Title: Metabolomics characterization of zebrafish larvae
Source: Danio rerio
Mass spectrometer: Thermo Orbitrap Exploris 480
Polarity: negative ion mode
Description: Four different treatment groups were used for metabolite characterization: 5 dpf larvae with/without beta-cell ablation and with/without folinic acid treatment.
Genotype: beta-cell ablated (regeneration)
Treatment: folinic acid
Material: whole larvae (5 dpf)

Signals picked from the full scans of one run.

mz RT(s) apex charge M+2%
202.029 380 1.2e6 1 6
272.162 380 7.7e5 1 -
89.024 380 7.4e5 - -
117.019 382 1.5e6 1 28
93.009 382 7.2e5 - -
121.033 383 4.1e7 1 1
120.029 383 3.1e6 - -
265.055 383 8.0e5 - -
226.099 384 1.5e6 1 -
76.040 384 1.3e6 - -
220.958 385 7.5e5 - -
93.009 387 8.6e5 - -
267.074 391 2.7e6 1 1
272.090 391 1.4e6 - -
346.089 391 7.4e5 1 -
175.025 391 1.2e7 - -
208.986 393 1.1e6 1 36
150.042 394 9.6e6 1 -
226.996 394 2.9e6 1 35
176.028 394 8.2e5 1 -
174.017 394 7.1e5 - -
502.157 395 9.5e5 1 6
203.083 400 1.7e7 1 1
236.079 400 1.3e7 1 1
182.032 400 5.2e6 1 1
178.037 400 3.2e6 1 -
201.041 400 1.0e6 1 -
192.053 401 9.9e5 1 -
147.045 403 7.6e5 1 -
164.072 404 3.2e7 1 -
180.053 404 1.6e6 1 -
128.035 406 8.3e5 1 -
130.087 408 2.6e7 1 -
131.091 408 1.6e6 1 -
226.075 408 8.1e5 1 8
145.014 408 3.2e6 1 -
150.031 408 1.1e6 - -
101.024 408 8.9e5 1 -
167.021 412 4.2e7 1 -
335.049 412 1.0e7 1 2
